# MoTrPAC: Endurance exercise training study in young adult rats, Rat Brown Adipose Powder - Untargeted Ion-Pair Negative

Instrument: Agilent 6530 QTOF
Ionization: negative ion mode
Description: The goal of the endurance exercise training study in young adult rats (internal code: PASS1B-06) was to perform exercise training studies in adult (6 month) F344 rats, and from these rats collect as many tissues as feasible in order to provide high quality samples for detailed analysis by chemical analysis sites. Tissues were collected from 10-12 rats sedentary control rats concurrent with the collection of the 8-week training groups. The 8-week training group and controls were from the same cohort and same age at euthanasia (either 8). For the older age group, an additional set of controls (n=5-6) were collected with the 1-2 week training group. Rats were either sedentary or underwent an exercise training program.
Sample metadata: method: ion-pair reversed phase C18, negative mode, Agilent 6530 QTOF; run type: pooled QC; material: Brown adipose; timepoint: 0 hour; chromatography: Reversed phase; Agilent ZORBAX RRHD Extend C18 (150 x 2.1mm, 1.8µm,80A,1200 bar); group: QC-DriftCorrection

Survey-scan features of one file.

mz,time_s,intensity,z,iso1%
655.108,547,1.9e4,1,27
661.127,547,1.4e4,1,36
554.123,548,6.1e4,1,26
485.102,549,1.4e4,1,19
822.180,550,2.8e4,1,34
257.028,550,1.9e4,-,-
632.101,554,6.3e5,1,17
843.137,554,4.6e5,1,22
421.065,554,4.6e5,1,12
1054.172,554,2.9e5,1,28
501.031,554,1.1e5,1,11
210.029,554,1.1e5,1,6
289.995,554,9.4e4,1,7
948.654,554,6.3e4,1,23
1159.689,554,6.2e4,1,30
1160.192,554,3.9e4,1,21
1054.673,554,3.9e4,1,21
614.090,554,3.8e4,1,16
825.125,554,3.3e4,1,24
949.156,554,3.2e4,1,14
712.066,554,2.8e4,1,20
176.936,554,1.9e4,-,-
192.018,554,1.7e4,1,8
1036.161,554,1.5e4,1,27
403.054,554,1.3e4,-,-
78.960,555,9.1e4,-,-
96.970,555,2.9e4,-,-
1170.680,555,2.0e4,1,33
1065.163,555,1.8e4,1,26
1171.182,555,1.3e4,1,25
959.645,556,1.9e4,1,23
865.118,557,7.0e4,1,25
1076.153,557,6.8e4,1,31
654.082,557,4.5e4,1,17
443.047,557,2.1e4,1,14
1098.134,558,1.8e4,1,27
887.100,558,1.4e4,1,31
1035.211,559,1.3e4,-,-
613.141,560,2.2e5,1,25
824.176,560,1.4e4,-,-
604.070,561,7.9e4,1,21
815.105,561,1.3e4,1,26
798.065,562,1.9e4,1,23
565.048,563,3.8e5,1,19
587.030,563,2.5e4,1,17
1172.129,564,5.8e4,1,40
1194.110,564,2.1e4,1,39
606.075,565,1.6e6,1,19
839.092,565,2.3e4,1,29
628.057,566,9.8e4,1,20
713.034,567,1.5e4,1,26
535.038,568,2.8e4,1,16
146.966,572,1.8e4,-,-
588.076,573,6.5e4,1,22
618.086,576,3.2e4,1,23
558.065,580,6.2e5,1,19
1117.136,580,5.2e4,1,44
643.042,580,4.7e4,1,23
1139.117,580,4.0e4,1,40
580.046,580,3.2e4,1,21
1161.099,580,1.7e4,1,35
665.023,580,1.6e4,1,19
665.066,581,2.0e4,1,22
590.091,582,1.4e4,1,25
442.018,583,3.1e4,1,17
402.996,585,1.7e4,1,11
742.070,588,1.7e5,1,27
357.091,588,1.1e5,1,15
620.022,588,1.7e4,1,26
862.020,588,1.3e4,1,36
840.038,589,8.9e4,1,26
455.059,589,3.5e4,1,13
938.006,589,2.9e4,1,31
959.987,589,1.7e4,1,28
96.961,590,2.1e4,-,-
882.037,591,2.8e4,1,31
762.087,592,1.1e5,1,26
784.069,592,5.5e4,1,30
194.929,592,1.5e4,-,-
664.120,593,1.7e6,1,25
686.101,594,6.9e4,1,26
1004.114,594,1.6e4,1,36
1091.148,595,1.3e5,1,40
1113.129,595,3.7e4,1,40
338.989,595,2.1e4,1,12
523.990,595,1.8e4,1,14
572.081,596,1.8e5,1,19
766.019,596,2.8e4,-,-
542.070,596,2.6e4,1,20
426.023,597,6.0e5,1,14
853.052,597,1.8e5,1,28
511.000,597,5.6e4,1,13
875.034,597,5.2e4,1,29
448.005,597,2.8e4,1,13
999.109,597,2.5e4,1,35
427.025,598,6.4e4,1,29
897.016,598,1.4e4,1,36
191.020,602,1.4e4,1,10
662.158,605,1.5e5,1,27
684.139,605,2.1e4,1,30
